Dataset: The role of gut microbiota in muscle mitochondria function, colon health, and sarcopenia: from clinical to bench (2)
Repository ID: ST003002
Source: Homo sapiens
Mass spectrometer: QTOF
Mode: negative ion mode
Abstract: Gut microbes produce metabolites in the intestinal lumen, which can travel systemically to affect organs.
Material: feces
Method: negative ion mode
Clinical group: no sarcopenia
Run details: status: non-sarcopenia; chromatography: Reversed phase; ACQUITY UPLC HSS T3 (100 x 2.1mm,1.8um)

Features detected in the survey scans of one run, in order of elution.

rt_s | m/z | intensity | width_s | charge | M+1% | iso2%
48 | 284.072 | 9.2e2 | 2 | - | - | -
48 | 212.065 | 8.9e2 | 2 | - | - | -
48 | 227.102 | 8.3e2 | 3 | - | - | -
48 | 95.014 | 5.1e2 | 5 | - | - | -
48 | 245.067 | 4.0e2 | 2 | - | - | -
48 | 401.129 | 3.7e2 | 3 | - | - | -
48 | 369.111 | 3.4e2 | 2 | - | - | -
48 | 255.132 | 1.2e3 | 2 | - | - | -
48 | 223.138 | 8.3e2 | 3 | - | - | -
48 | 130.061 | 7.2e2 | 2 | - | - | -
48 | 149.101 | 7.0e2 | 3 | - | - | -
48 | 131.082 | 6.6e2 | 5 | - | - | -
48 | 132.067 | 5.7e2 | 3 | - | - | -
48 | 181.071 | 5.4e2 | 3 | - | - | -
48 | 268.105 | 5.2e2 | 2 | - | - | -
48 | 146.083 | 5.1e2 | 3 | - | - | -
49 | 341.108 | 1.2e3 | 4 | - | - | -
49 | 118.051 | 9.9e2 | 4 | - | - | -
49 | 95.062 | 8.8e2 | 2 | - | - | -
49 | 187.108 | 8.4e2 | 3 | - | - | -
49 | 142.051 | 8.1e2 | 2 | - | - | -
49 | 280.140 | 5.5e2 | 2 | - | - | -
49 | 223.082 | 4.2e2 | 4 | - | - | -
49 | 172.061 | 1.2e3 | 3 | - | - | -
49 | 377.085 | 1.1e3 | 4 | - | - | -
49 | 290.087 | 1.1e3 | 4 | - | - | -
49 | 193.070 | 7.9e2 | 3 | - | - | -
49 | 144.066 | 6.8e2 | 2 | - | - | -
49 | 200.055 | 6.8e2 | 5 | - | - | -
49 | 251.077 | 6.5e2 | 3 | - | - | -
49 | 158.046 | 5.8e2 | 3 | - | - | -
49 | 383.119 | 5.3e2 | 3 | - | - | -
49 | 283.078 | 4.9e2 | 3 | - | - | -
49 | 94.031 | 4.8e2 | 2 | - | - | -
49 | 371.119 | 3.8e2 | 2 | - | - | -
50 | 132.031 | 1.2e3 | 3 | - | - | -
50 | 115.003 | 1.2e3 | 2 | - | - | -
50 | 103.040 | 1.1e3 | 3 | - | - | -
50 | 686.216 | 1.0e3 | 2 | - | - | -
50 | 83.014 | 1.0e3 | 5 | - | - | -
50 | 115.040 | 7.7e2 | 4 | - | - | -
50 | 317.057 | 7.4e2 | 4 | - | - | -
50 | 249.061 | 7.0e2 | 2 | - | - | -
50 | 741.263 | 6.3e2 | 2 | - | - | -
50 | 457.154 | 6.2e2 | 3 | - | - | -
50 | 117.056 | 5.7e2 | 3 | - | - | -
50 | 488.197 | 5.5e2 | 2 | - | - | -
50 | 262.093 | 4.9e2 | 2 | - | - | -
50 | 485.151 | 4.6e2 | 2 | - | - | -
50 | 415.144 | 4.6e2 | 2 | - | - | -
50 | 764.279 | 4.2e2 | 2 | - | - | -
50 | 677.212 | 4.2e2 | 2 | - | - | -
50 | 311.096 | 3.9e2 | 3 | - | - | -
50 | 365.108 | 3.9e2 | 3 | - | - | -
50 | 679.228 | 3.8e2 | 2 | - | - | -
50 | 55.019 | 3.8e2 | 4 | - | - | -
50 | 237.061 | 1.2e3 | 3 | - | - | -
50 | 99.009 | 1.2e3 | 4 | - | - | -
50 | 207.051 | 1.1e3 | 3 | - | - | -
50 | 885.306 | 1.0e3 | 2 | - | - | -
50 | 133.014 | 9.8e2 | 3 | - | - | -
50 | 753.264 | 9.6e2 | 2 | - | - | -
50 | 519.191 | 9.5e2 | 2 | - | - | -
50 | 483.170 | 9.2e2 | 3 | - | - | -
50 | 593.193 | 9.0e2 | 2 | - | - | -
50 | 159.031 | 8.9e2 | 4 | - | - | -
50 | 515.156 | 8.8e2 | 2 | - | - | -
50 | 359.074 | 8.1e2 | 3 | - | - | -
50 | 175.062 | 7.8e2 | 3 | - | - | -
50 | 503.160 | 7.7e2 | 2 | - | - | -
50 | 695.260 | 7.6e2 | 2 | - | - | -
50 | 129.020 | 7.6e2 | 4 | - | - | -
50 | 205.035 | 6.4e2 | 2 | - | - | -
50 | 588.213 | 5.4e2 | 2 | - | - | -
50 | 263.076 | 4.1e2 | 2 | - | - | -
50 | 821.226 | 3.8e2 | 2 | - | - | -
50 | 261.061 | 3.6e2 | 5 | - | - | -
50 | 739.249 | 3.5e2 | 2 | - | - | -
50 | 717.209 | 3.2e2 | 2 | - | - | -
50 | 305.087 | 3.1e2 | 2 | - | - | -
51 | 140.083 | 1.2e3 | 2 | - | - | -
51 | 131.035 | 1.2e3 | 5 | - | - | -
51 | 555.159 | 1.0e3 | 2 | - | - | -
51 | 216.051 | 9.8e2 | 2 | - | - | -
51 | 160.062 | 9.8e2 | 4 | - | - | -
51 | 281.087 | 9.5e2 | 3 | - | - | -
51 | 528.192 | 8.5e2 | 3 | - | - | -
51 | 217.033 | 7.5e2 | 4 | - | - | -
51 | 97.030 | 7.2e2 | 4 | - | - | -
51 | 501.181 | 6.9e2 | 2 | - | - | -
51 | 943.348 | 6.8e2 | 2 | - | - | -
51 | 236.077 | 6.6e2 | 2 | - | - | -
51 | 673.194 | 6.5e2 | 2 | - | - | -
51 | 265.056 | 6.4e2 | 3 | - | - | -
51 | 574.196 | 6.1e2 | 2 | - | - | -
51 | 979.324 | 5.9e2 | 2 | - | - | -
51 | 215.057 | 5.7e2 | 2 | - | - | -
51 | 252.072 | 5.4e2 | 2 | - | - | -
51 | 219.052 | 5.3e2 | 2 | - | - | -
51 | 128.071 | 5.1e2 | 2 | - | - | -
51 | 475.165 | 5.0e2 | 2 | - | - | -
51 | 643.171 | 4.9e2 | 2 | - | - | -
51 | 665.212 | 4.9e2 | 3 | - | - | -
51 | 690.244 | 4.7e2 | 2 | - | - | -
51 | 921.283 | 4.6e2 | 2 | - | - | -
51 | 292.103 | 4.5e2 | 2 | - | - | -
51 | 217.083 | 4.5e2 | 2 | - | - | -
51 | 189.041 | 4.5e2 | 2 | - | - | -
51 | 573.203 | 4.4e2 | 2 | - | - | -
51 | 325.113 | 3.9e2 | 3 | - | - | -
51 | 197.068 | 1.1e3 | 3 | - | - | -
51 | 237.098 | 1.0e3 | 3 | - | - | -
51 | 533.207 | 8.8e2 | 2 | - | - | -
51 | 655.219 | 8.6e2 | 3 | - | - | -
51 | 143.036 | 8.5e2 | 5 | - | - | -
51 | 675.195 | 7.0e2 | 3 | - | - | -
51 | 520.149 | 6.8e2 | 2 | - | - | -
51 | 473.150 | 6.5e2 | 3 | - | - | -
51 | 339.129 | 6.0e2 | 2 | - | - | -
51 | 87.045 | 5.9e2 | 5 | - | - | -
51 | 273.073 | 5.7e2 | 2 | - | - | -
51 | 366.114 | 4.8e2 | 3 | - | - | -
51 | 524.015 | 4.6e2 | 8 | - | - | -
51 | 347.107 | 4.2e2 | 2 | - | - | -
51 | 505.174 | 3.8e2 | 2 | - | - | -
51 | 125.025 | 3.7e2 | 3 | - | - | -
52 | 489.180 | 9.0e2 | 2 | - | - | -
52 | 135.031 | 6.2e2 | 7 | - | - | -
52 | 386.093 | 6.1e2 | 3 | - | - | -
52 | 260.024 | 5.1e2 | 2 | - | - | -
52 | 619.243 | 3.9e2 | 2 | - | - | -
52 | 111.020 | 6.3e2 | 4 | - | - | -
52 | 400.095 | 5.7e2 | 2 | - | - | -
52 | 180.067 | 5.3e2 | 7 | - | - | -
52 | 955.969 | 4.0e2 | 6 | - | - | -
52 | 404.104 | 3.9e2 | 4 | - | - | -
53 | 258.082 | 6.4e2 | 3 | - | - | -
53 | 403.066 | 4.8e2 | 2 | - | - | -
53 | 192.958 | 9.8e2 | 4 | - | - | -
53 | 157.035 | 8.4e2 | 3 | - | - | -
53 | 178.978 | 7.8e2 | 3 | - | - | -
53 | 119.947 | 7.3e2 | 6 | - | - | -
53 | 397.008 | 7.3e2 | 2 | - | - | -
53 | 318.992 | 6.2e2 | 2 | - | - | -
53 | 283.027 | 5.7e2 | 3 | - | - | -
53 | 274.060 | 5.1e2 | 6 | - | - | -
53 | 485.047 | 4.4e2 | 2 | - | - | -
53 | 155.046 | 3.1e2 | 3 | - | - | -
54 | 173.013 | 9.5e2 | 3 | - | - | -
54 | 206.975 | 9.3e2 | 4 | - | - | -
54 | 291.988 | 9.0e2 | 10 | - | - | -
54 | 348.985 | 9.0e2 | 2 | - | - | -
54 | 243.899 | 4.6e2 | 5 | - | - | -
54 | 205.998 | 4.3e2 | 2 | - | - | -
54 | 179.954 | 4.0e2 | 3 | - | - | -
54 | 276.932 | 3.4e2 | 2 | - | - | -
54 | 232.975 | 2.6e2 | 4 | - | - | -
54 | 267.943 | 5.4e2 | 7 | - | - | -
54 | 247.013 | 5.2e2 | 5 | - | - | -
54 | 151.026 | 4.7e2 | 6 | - | - | -
54 | 222.952 | 4.6e2 | 4 | - | - | -
55 | 225.932 | 4.8e2 | 13 | - | - | -
55 | 514.892 | 3.1e2 | 4 | - | - | -
55 | 165.913 | 7.6e2 | 12 | - | - | -
55 | 259.021 | 4.2e2 | 16 | - | - | -
55 | 179.014 | 3.6e2 | 2 | - | - | -
55 | 154.907 | 3.2e2 | 2 | - | - | -
55 | 245.896 | 2.4e2 | 3 | - | - | -
56 | 221.850 | 4.5e2 | 3 | - | - | -
56 | 122.025 | 3.6e2 | 4 | - | - | -
56 | 129.020 | 2.6e2 | 7 | - | - | -
57 | 125.874 | 9.6e2 | 5 | - | - | -
57 | 209.948 | 7.9e2 | 3 | - | - | -
57 | 127.871 | 6.0e2 | 5 | - | - | -
57 | 269.914 | 4.2e2 | 9 | - | - | -
57 | 197.903 | 3.9e2 | 5 | - | - | -
57 | 295.103 | 3.9e2 | 7 | - | - | -
58 | 278.910 | 5.4e2 | 2 | - | - | -
58 | 276.914 | 4.0e2 | 2 | - | - | -
58 | 82.954 | 3.0e2 | 5 | - | - | -
58 | 143.865 | 1.2e3 | 6 | - | - | -
58 | 164.837 | 5.7e2 | 4 | - | - | -
58 | 122.894 | 3.9e2 | 4 | - | - | -
59 | 197.808 | 9.8e2 | 2 | - | - | -
59 | 195.811 | 9.7e2 | 2 | - | - | -
59 | 199.805 | 5.4e2 | 2 | - | - | -
59 | 117.020 | 3.5e2 | 5 | - | - | -
59 | 393.893 | 3.0e2 | 17 | - | - | -
60 | 139.051 | 9.5e2 | 3 | - | - | -
60 | 184.064 | 3.8e2 | 11 | - | - | -
60 | 227.904 | 3.3e2 | 4 | - | - | -
61 | 130.943 | 6.1e2 | 12 | - | - | -
61 | 440.084 | 6.1e2 | 2 | - | - | -
61 | 232.975 | 4.0e2 | 4 | - | - | -
61 | 147.946 | 3.7e2 | 4 | - | - | -
61 | 173.012 | 3.3e2 | 5 | - | - | -
61 | 103.977 | 7.8e2 | 2 | - | - | -
61 | 179.014 | 4.9e2 | 2 | - | - | -
61 | 121.923 | 3.9e2 | 10 | - | - | -
61 | 221.025 | 3.7e2 | 9 | - | - | -
62 | 167.909 | 3.8e2 | 5 | - | - | -
63 | 378.917 | 3.3e2 | 19 | - | - | -
63 | 203.886 | 3.0e2 | 3 | - | - | -
64 | 216.909 | 5.4e2 | 10 | - | - | -
64 | 201.889 | 4.8e2 | 3 | - | - | -
64 | 514.891 | 3.2e2 | 6 | - | - | -
64 | 384.934 | 4.2e2 | 25 | - | - | -
65 | 955.968 | 3.0e2 | 5 | - | - | -
65 | 177.845 | 7.3e2 | 3 | - | - | -
65 | 119.947 | 5.7e2 | 5 | - | - | -
66 | 257.819 | 1.2e3 | 4 | - | - | -
66 | 201.802 | 9.7e2 | 2 | - | - | -
66 | 179.841 | 8.3e2 | 2 | - | - | -
66 | 259.816 | 4.1e2 | 3 | - | - | -
66 | 1036.991 | 3.3e2 | 5 | - | - | -
66 | 178.834 | 1.2e3 | 2 | - | - | -
66 | 209.949 | 1.1e3 | 2 | - | - | -
67 | 921.281 | 5.2e2 | 3 | - | - | -
67 | 273.073 | 5.1e2 | 2 | - | - | -
67 | 323.098 | 1.2e3 | 3 | - | - | -
67 | 133.051 | 1.2e3 | 3 | - | - | -
67 | 535.187 | 1.2e3 | 2 | - | - | -
67 | 522.181 | 1.1e3 | 2 | - | - | -
67 | 122.025 | 1.1e3 | 2 | - | - | -
67 | 388.073 | 1.1e3 | 2 | - | - | -
67 | 252.073 | 9.8e2 | 2 | - | - | -
67 | 233.066 | 9.8e2 | 3 | - | - | -
67 | 113.025 | 9.5e2 | 3 | - | - | -
67 | 321.118 | 9.3e2 | 3 | - | - | -
67 | 197.067 | 8.7e2 | 3 | - | - | -
67 | 489.145 | 8.6e2 | 2 | - | - | -
67 | 82.954 | 8.3e2 | 3 | - | - | -
67 | 281.087 | 8.3e2 | 2 | - | - | -
67 | 742.274 | 7.8e2 | 2 | - | - | -
67 | 111.020 | 7.7e2 | 2 | - | - | -
67 | 78.035 | 7.5e2 | 2 | - | - | -
67 | 483.171 | 7.1e2 | 3 | - | - | -
67 | 173.045 | 7.0e2 | 3 | - | - | -
67 | 179.056 | 7.0e2 | 3 | - | - | -
67 | 548.199 | 6.5e2 | 2 | - | - | -
67 | 160.063 | 6.2e2 | 3 | - | - | -
67 | 491.159 | 5.3e2 | 4 | - | - | -
67 | 885.305 | 5.3e2 | 2 | - | - | -
67 | 511.141 | 4.5e2 | 3 | - | - | -
67 | 339.129 | 4.1e2 | 2 | - | - | -
67 | 182.046 | 4.1e2 | 3 | - | - | -
67 | 983.276 | 3.3e2 | 2 | - | - | -
68 | 692.296 | 1.1e3 | 2 | - | - | -
68 | 621.223 | 9.8e2 | 3 | - | - | -
68 | 513.143 | 9.6e2 | 3 | - | - | -
68 | 219.087 | 9.0e2 | 3 | - | - | -
68 | 83.014 | 7.8e2 | 3 | - | - | -
68 | 143.035 | 7.4e2 | 5 | - | - | -
68 | 73.030 | 7.3e2 | 3 | - | - | -
68 | 295.103 | 6.7e2 | 3 | - | - | -
68 | 228.098 | 6.1e2 | 2 | - | - | -
68 | 97.960 | 5.5e2 | 36 | - | - | -
68 | 501.181 | 5.2e2 | 2 | - | - | -
68 | 704.108 | 4.4e2 | 2 | - | - | -
68 | 115.040 | 3.7e2 | 3 | - | - | -
68 | 551.181 | 3.6e2 | 2 | - | - | -
68 | 542.056 | 1.2e3 | 6 | - | - | -
68 | 550.029 | 4.8e2 | 5 | - | - | -
68 | 117.056 | 4.4e2 | 2 | - | - | -
68 | 488.037 | 4.3e2 | 3 | - | - | -
68 | 71.014 | 4.2e2 | 5 | - | - | -
69 | 155.046 | 1.1e3 | 3 | - | - | -
69 | 526.012 | 1.1e3 | 5 | - | - | -
69 | 943.347 | 9.4e2 | 6 | 1 | 37 | -
69 | 260.023 | 8.5e2 | 3 | - | - | -
69 | 237.098 | 8.4e2 | 6 | - | - | -
69 | 243.062 | 4.4e2 | 2 | - | - | -
69 | 1006.344 | 3.3e2 | 5 | - | - | -
69 | 187.861 | 3.8e2 | 5 | - | - | -
70 | 979.324 | 6.4e2 | 6 | - | - | -
70 | 165.913 | 3.7e2 | 3 | - | - | -
71 | 103.040 | 7.7e2 | 4 | - | - | -
71 | 285.928 | 5.0e2 | 3 | - | - | -
71 | 559.222 | 4.7e2 | 4 | - | - | -
71 | 287.996 | 4.6e2 | 3 | - | - | -
71 | 321.904 | 4.2e2 | 3 | - | - | -
71 | 200.056 | 3.9e2 | 5 | - | - | -
71 | 283.931 | 6.9e2 | 3 | - | - | -
71 | 319.908 | 4.4e2 | 4 | - | - | -
71 | 1041.316 | 4.3e2 | 9 | - | - | -
72 | 87.045 | 8.3e2 | 4 | - | - | -
72 | 250.037 | 4.3e2 | 2 | - | - | -
72 | 292.927 | 3.1e2 | 4 | - | - | -
73 | 151.887 | 3.7e2 | 4 | - | - | -
73 | 87.926 | 2.5e2 | 7 | - | - | -
74 | 240.994 | 9.7e2 | 5 | - | - | -
74 | 120.039 | 5.6e2 | 4 | - | - | -
74 | 175.971 | 4.4e2 | 3 | - | - | -
74 | 193.816 | 3.3e2 | 4 | - | - | -
74 | 265.077 | 8.5e2 | 3 | - | - | -
74 | 206.021 | 7.7e2 | 4 | - | - | -
74 | 296.007 | 7.7e2 | 3 | - | - | -
74 | 271.924 | 5.5e2 | 4 | - | - | -
74 | 256.959 | 4.5e2 | 4 | - | - | -
74 | 147.976 | 3.6e2 | 2 | - | - | -
74 | 243.913 | 3.5e2 | 2 | - | - | -
74 | 251.987 | 3.4e2 | 3 | - | - | -
74 | 198.040 | 3.3e2 | 3 | - | - | -
75 | 210.940 | 6.8e2 | 4 | - | - | -
75 | 99.009 | 4.1e2 | 3 | - | - | -
75 | 194.967 | 2.6e2 | 3 | - | - | -
75 | 249.903 | 6.2e2 | 4 | - | - | -
75 | 221.987 | 5.7e2 | 6 | - | - | -
75 | 272.928 | 4.7e2 | 5 | - | - | -
75 | 159.860 | 3.7e2 | 5 | - | - | -
75 | 285.109 | 2.8e2 | 3 | - | - | -
76 | 241.884 | 4.8e2 | 5 | - | - | -
76 | 219.011 | 4.0e2 | 3 | - | - | -
76 | 133.051 | 3.9e2 | 3 | - | - | -
76 | 721.275 | 5.5e2 | 5 | - | - | -
76 | 924.201 | 4.5e2 | 5 | - | - | -
76 | 157.863 | 3.5e2 | 21 | - | - | -
77 | 160.041 | 3.9e2 | 2 | - | - | -
77 | 901.244 | 3.5e2 | 6 | - | - | -
77 | 222.041 | 1.2e3 | 5 | - | - | -
77 | 267.073 | 1.1e3 | 4 | - | - | -
77 | 225.063 | 5.3e2 | 4 | - | - | -
77 | 162.020 | 4.7e2 | 4 | - | - | -
77 | 902.248 | 3.5e2 | 4 | - | - | -
78 | 227.904 | 6.6e2 | 17 | - | - | -
78 | 309.923 | 3.8e2 | 2 | - | - | -
78 | 393.893 | 2.8e2 | 12 | - | - | -
78 | 299.960 | 2.8e2 | 2 | - | - | -
78 | 115.041 | 2.7e2 | 6 | - | - | -
79 | 291.988 | 5.7e2 | 8 | - | - | -
79 | 311.920 | 4.7e2 | 3 | - | - | -
79 | 201.835 | 3.1e2 | 7 | - | - | -
79 | 89.025 | 2.6e2 | 3 | - | - | -
80 | 129.056 | 3.7e2 | 12 | - | - | -
80 | 147.067 | 5.8e2 | 13 | - | - | -
80 | 158.847 | 3.7e2 | 14 | - | - | -
80 | 210.088 | 3.3e2 | 3 | - | - | -
82 | 210.900 | 5.5e2 | 30 | - | - | -
82 | 245.897 | 4.8e2 | 3 | - | - | -
82 | 186.883 | 4.0e2 | 14 | - | - | -
82 | 189.859 | 4.0e2 | 7 | - | - | -
82 | 679.265 | 4.4e2 | 3 | - | - | -
82 | 193.816 | 3.1e2 | 3 | - | - | -
83 | 186.856 | 4.9e2 | 30 | - | - | -
83 | 167.882 | 3.8e2 | 12 | - | - | -
83 | 955.970 | 2.7e2 | 3 | - | - | -
83 | 177.845 | 7.9e2 | 29 | - | - | -
83 | 269.914 | 7.4e2 | 30 | - | - | -
83 | 216.909 | 4.0e2 | 12 | - | - | -
83 | 184.884 | 3.9e2 | 4 | - | - | -
83 | 254.950 | 3.1e2 | 3 | - | - | -
83 | 181.036 | 3.0e2 | 3 | - | - | -
84 | 247.840 | 3.3e2 | 9 | - | - | -
84 | 1036.992 | 2.9e2 | 8 | - | - | -
84 | 194.928 | 1.1e3 | 31 | - | - | -
85 | 384.934 | 3.1e2 | 3 | - | - | -
86 | 176.837 | 1.0e3 | 113 | - | - | -
86 | 179.841 | 8.3e2 | 17 | - | - | -
86 | 223.847 | 8.0e2 | 12 | - | - | -
86 | 195.933 | 4.4e2 | 28 | - | - | -
86 | 141.017 | 3.4e2 | 14 | - | - | -
86 | 125.036 | 2.8e2 | 3 | - | - | -
86 | 284.124 | 8.2e2 | 9 | - | - | -
86 | 202.072 | 4.4e2 | 5 | - | - | -
86 | 275.077 | 3.9e2 | 5 | - | - | -
86 | 251.078 | 3.8e2 | 3 | - | - | -
86 | 165.042 | 3.7e2 | 4 | - | - | -
86 | 245.867 | 2.8e2 | 6 | - | - | -
87 | 103.040 | 1.2e3 | 6 | - | - | -
87 | 201.834 | 3.3e2 | 4 | - | - | -
87 | 119.947 | 3.3e2 | 7 | - | - | -
87 | 167.909 | 3.5e2 | 30 | - | - | -
87 | 321.904 | 3.4e2 | 2 | - | - | -
87 | 114.056 | 3.3e2 | 3 | - | - | -
87 | 151.887 | 3.2e2 | 6 | - | - | -
87 | 782.300 | 3.0e2 | 3 | - | - | -
87 | 393.892 | 3.0e2 | 10 | - | - | -
88 | 193.815 | 4.0e2 | 3 | - | - | -
88 | 184.886 | 5.0e2 | 11 | - | - | -
89 | 194.049 | 8.3e2 | 5 | - | - | -
89 | 196.048 | 4.0e2 | 5 | - | - | -
89 | 181.838 | 4.0e2 | 14 | - | - | -
89 | 185.875 | 3.1e2 | 12 | - | - | -
90 | 180.053 | 3.4e2 | 3 | - | - | -
91 | 739.192 | 6.0e2 | 12 | 1 | 72 | -
91 | 201.025 | 2.5e2 | 3 | - | - | -
92 | 211.072 | 9.2e2 | 6 | - | - | -
92 | 263.976 | 5.6e2 | 4 | - | - | -
92 | 492.183 | 2.9e2 | 3 | - | - | -
92 | 175.025 | 2.8e2 | 3 | - | - | -
92 | 253.860 | 1.2e3 | 5 | - | - | -
92 | 239.931 | 1.1e3 | 5 | - | - | -
92 | 762.149 | 7.4e2 | 7 | - | - | -
92 | 559.223 | 5.7e2 | 8 | - | - | -
92 | 708.132 | 4.8e2 | 10 | - | - | -
92 | 255.858 | 4.8e2 | 6 | - | - | -
92 | 241.928 | 4.8e2 | 3 | - | - | -
92 | 277.904 | 4.5e2 | 6 | - | - | -
92 | 744.108 | 4.0e2 | 10 | - | - | -
92 | 306.910 | 3.8e2 | 3 | - | - | -
